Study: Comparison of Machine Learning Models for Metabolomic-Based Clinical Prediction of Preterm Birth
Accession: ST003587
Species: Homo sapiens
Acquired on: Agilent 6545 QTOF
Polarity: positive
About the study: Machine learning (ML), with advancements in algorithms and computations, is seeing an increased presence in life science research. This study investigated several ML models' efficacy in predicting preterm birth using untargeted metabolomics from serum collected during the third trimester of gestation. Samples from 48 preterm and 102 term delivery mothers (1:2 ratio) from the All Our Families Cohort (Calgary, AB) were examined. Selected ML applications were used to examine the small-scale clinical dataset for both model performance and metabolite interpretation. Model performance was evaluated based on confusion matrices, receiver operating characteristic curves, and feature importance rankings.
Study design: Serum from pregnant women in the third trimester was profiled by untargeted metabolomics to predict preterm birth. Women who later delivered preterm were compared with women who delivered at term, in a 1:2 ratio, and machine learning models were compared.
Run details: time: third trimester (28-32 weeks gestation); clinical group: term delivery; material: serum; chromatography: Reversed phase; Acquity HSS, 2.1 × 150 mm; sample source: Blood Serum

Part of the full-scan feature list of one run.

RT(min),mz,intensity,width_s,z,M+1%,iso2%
8.25,155.570,1.4e3,4,-,-,-
8.25,275.122,1.2e3,4,-,-,-
8.25,153.128,5.3e2,5,-,-,-
8.25,405.187,3.5e3,4,1,18,-
8.25,387.179,1.1e3,4,-,-,-
8.25,135.056,5.0e2,4,-,-,-
8.26,176.142,7.3e2,4,-,-,-
8.26,404.205,6.8e2,3,-,-,-
8.26,564.347,1.7e3,10,2,61,-
8.26,343.208,7.9e2,8,-,-,-
8.27,239.125,7.6e2,4,-,-,-
8.27,425.134,7.1e2,4,-,-,-
8.27,316.187,5.7e2,3,-,-,-
8.28,542.835,1.1e3,12,-,-,-
8.29,291.205,9.3e2,3,-,-,-
8.29,269.208,7.8e2,4,-,-,-
8.29,259.130,6.4e2,8,-,-,-
8.30,303.216,2.9e3,3,1,17,-
8.30,191.599,1.3e3,4,-,-,-
8.30,347.180,9.9e2,4,-,-,-
8.30,171.085,9.0e2,4,-,-,-
8.30,418.252,6.9e2,15,-,-,-
8.30,341.163,5.3e2,4,-,-,-
8.30,542.333,2.1e3,12,-,-,-
8.30,520.822,1.2e3,11,2,45,-
8.30,396.239,1.1e3,10,2,32,-
8.30,509.329,5.2e2,11,-,-,-
8.31,335.181,1.1e3,4,-,-,-
8.31,440.265,5.8e2,16,-,-,-
8.33,520.320,2.1e3,10,-,-,-
8.33,681.437,1.2e3,13,-,-,-
8.33,253.177,1.2e3,7,-,-,-
8.33,126.075,1.0e3,4,-,-,-
8.34,374.226,9.1e2,11,-,-,-
8.34,105.562,6.9e2,5,-,-,-
8.34,279.156,5.2e2,19,-,-,-
8.34,223.130,5.6e2,5,-,-,-
8.35,313.233,5.2e2,5,-,-,-
8.35,498.809,1.1e3,11,-,-,-
8.36,235.130,5.8e2,6,-,-,-
8.37,305.208,7.0e2,7,-,-,-
8.37,725.462,5.2e2,13,-,-,-
8.38,225.148,8.6e2,4,-,-,-
8.38,224.603,3.2e3,4,2,27,-
8.38,637.411,1.9e3,14,1,32,-
8.38,388.200,1.7e3,3,2,45,-
8.38,453.178,1.5e3,3,1,22,-
8.38,255.156,1.0e3,5,-,-,-
8.38,311.145,8.4e2,7,-,-,-
8.39,407.181,2.6e3,3,1,18,-
8.39,476.185,2.1e3,3,1,18,-
8.39,476.294,2.1e3,11,-,-,-
8.39,221.117,1.4e3,3,-,-,-
8.39,470.168,1.1e3,3,-,-,-
8.39,233.590,9.4e2,4,2,46,-
8.39,459.195,8.7e2,4,-,-,-
8.39,333.166,8.0e2,3,-,-,-
8.39,175.111,7.8e2,3,-,-,-
8.39,232.590,5.0e2,4,-,-,-
8.39,263.161,2.5e3,4,1,16,-
8.39,498.307,2.0e3,12,-,-,-
8.39,178.581,1.9e3,4,2,25,-
8.39,279.192,1.6e3,11,-,-,-
8.39,342.175,8.4e2,3,-,-,-
8.39,161.096,6.9e2,4,-,-,-
8.40,262.143,1.7e3,4,-,-,-
8.40,199.093,1.1e3,4,-,-,-
8.40,208.099,7.6e2,5,-,-,-
8.40,187.585,5.8e2,4,-,-,-
8.40,593.385,3.0e3,10,1,23,-
8.40,472.302,2.4e3,4,1,26,-
8.40,450.320,2.3e3,4,1,26,-
8.40,339.153,1.9e3,4,1,19,-
8.40,367.172,1.4e3,3,-,-,-
8.40,374.162,1.3e3,4,1,21,-
8.40,476.796,8.5e2,12,-,-,-
8.40,432.308,6.5e2,4,-,-,-
8.41,414.297,9.9e2,2,-,-,-
8.41,315.134,8.8e2,3,2,45,-
8.41,467.166,2.0e3,3,-,-,-
8.41,269.172,1.6e3,4,-,-,-
8.41,172.052,5.4e2,4,-,-,-
8.41,93.989,4.9e2,3,-,-,-
8.42,151.538,3.2e3,4,2,18,-
8.42,233.153,1.5e3,3,-,-,-
8.42,307.047,1.4e3,3,-,-,-
8.42,347.181,1.3e3,4,-,-,-
8.42,309.166,8.7e2,5,-,-,-
8.42,531.218,6.0e2,3,-,-,-
8.42,324.038,5.4e2,4,-,-,-
8.42,114.502,5.2e2,3,-,-,-
8.42,137.523,6.5e2,4,-,-,-
8.43,275.161,2.0e3,13,-,-,-
8.44,454.281,1.5e3,12,2,58,-
8.44,209.117,8.7e2,3,-,-,-
8.44,379.208,9.6e2,4,-,-,-
8.45,251.127,1.1e3,4,-,-,-
8.45,381.223,5.7e2,7,-,-,-
8.46,255.099,9.0e2,4,-,-,-
8.46,437.192,1.0e3,4,-,-,-
8.47,439.229,1.5e3,4,-,-,-
8.47,281.172,9.9e2,9,-,-,-
8.48,550.362,8.5e2,13,-,-,-
8.48,500.378,4.9e2,13,-,-,-
8.49,333.202,2.3e3,4,1,17,-
8.49,476.618,5.3e2,11,-,-,-
8.49,411.197,5.7e2,9,-,-,-
8.50,219.174,9.3e2,5,-,-,-
8.50,561.359,1.4e3,7,-,-,-
8.50,432.268,1.1e3,12,2,45,-
8.51,461.943,5.3e2,10,-,-,-
8.52,363.177,2.5e3,3,1,18,-
8.52,506.336,1.1e3,12,-,-,-
8.52,410.255,7.7e2,10,-,-,-
8.52,160.957,7.0e2,88,-,-,-
8.52,659.407,6.9e2,9,2,69,-
8.53,489.302,1.1e3,6,-,-,-
8.54,339.177,3.0e3,4,1,15,-
8.54,231.135,2.4e3,4,1,14,-
8.54,277.140,6.7e2,5,-,-,-
8.55,121.088,1.2e3,4,-,-,-
8.55,445.198,9.6e2,10,-,-,-
8.55,456.351,5.7e2,9,-,-,-
8.56,637.895,5.9e2,12,-,-,-
8.56,305.208,2.9e3,8,-,-,-
8.56,269.208,1.6e3,4,-,-,-
8.56,122.096,1.2e3,6,-,-,-
8.56,306.206,9.8e2,5,-,-,-
8.56,305.171,5.4e2,9,-,-,-
8.57,513.313,6.3e2,11,-,-,-
8.57,483.255,5.5e2,9,-,-,-
8.58,491.298,9.1e2,15,-,-,-
8.58,519.312,7.2e2,10,-,-,-
8.59,615.882,6.9e2,10,2,48,-
8.60,186.185,1.1e3,4,-,-,-
8.60,563.339,6.8e2,8,-,-,-
8.60,321.166,6.3e2,4,-,-,-
8.60,419.239,6.0e2,4,-,-,-
8.61,615.380,1.1e3,10,1,31,-
8.61,255.194,5.0e2,9,-,-,-
8.62,308.125,8.0e2,3,-,-,-
8.62,347.182,5.1e2,4,-,-,-
8.63,195.583,5.9e2,4,-,-,-
8.63,353.193,4.9e2,6,-,-,-
8.63,593.869,7.9e2,11,-,-,-
8.65,447.273,1.5e3,13,2,44,-
8.65,571.355,1.4e3,11,2,64,-
8.65,307.223,6.4e2,9,-,-,-
8.65,223.130,5.0e2,8,-,-,-
8.65,327.007,5.6e2,6,-,-,-
8.66,348.989,2.5e3,4,-,-,-
8.66,350.986,2.2e3,5,-,-,-
8.66,469.286,1.3e3,10,2,40,-
8.66,329.004,6.3e2,6,-,-,-
8.66,239.125,2.0e3,3,-,-,-
8.66,128.951,1.6e3,120,-,-,-
8.66,289.176,9.8e2,4,-,-,-
8.66,417.224,7.9e2,4,-,-,-
8.66,98.984,5.1e2,6,-,-,-
8.67,352.983,7.0e2,4,-,-,-
8.67,261.145,6.0e2,5,-,-,-
8.67,339.213,7.0e2,3,-,-,-
8.68,373.255,2.4e3,6,1,20,-
8.69,221.151,2.6e3,12,-,-,-
8.69,425.260,1.5e3,14,-,-,-
8.69,396.159,6.0e2,4,-,-,-
8.69,390.142,4.9e2,2,-,-,-
8.70,345.202,1.0e3,4,-,-,-
8.70,327.156,8.8e2,4,-,-,-
8.70,184.591,2.8e3,4,2,27,-
8.70,164.077,2.0e3,3,-,-,-
8.70,271.189,1.9e3,4,-,-,-
8.70,373.152,1.0e3,3,-,-,-
8.70,185.116,5.0e2,6,-,-,-
8.71,257.174,2.6e3,4,-,-,-
8.71,241.074,7.7e2,3,-,-,-
8.71,517.275,1.0e3,3,1,30,-
8.71,451.226,5.4e2,4,-,-,-
8.72,462.199,7.4e2,3,-,-,-
8.72,468.216,6.7e2,4,-,-,-
8.72,209.093,5.3e2,2,-,-,-
8.72,414.168,5.1e2,3,-,-,-
8.72,406.315,5.0e2,3,-,-,-
8.72,549.343,1.5e3,10,-,-,-
8.72,220.619,1.0e3,3,-,-,-
8.72,445.209,1.0e3,4,-,-,-
8.72,743.489,6.6e2,3,-,-,-
8.72,258.177,5.0e2,3,-,-,-
8.73,399.212,6.6e2,3,-,-,-
8.74,324.216,9.0e2,4,-,-,-
8.74,475.286,6.7e2,8,-,-,-
8.74,216.096,6.5e2,3,-,-,-
8.74,390.156,5.9e2,3,-,-,-
8.75,363.176,3.6e3,3,1,15,-
8.75,664.422,1.0e3,7,-,-,-
8.75,359.145,9.8e2,11,-,-,-
8.75,549.842,8.5e2,12,-,-,-
8.75,355.148,6.3e2,4,-,-,-
8.75,195.583,2.5e3,4,2,30,-
8.75,179.106,6.2e2,4,-,-,-
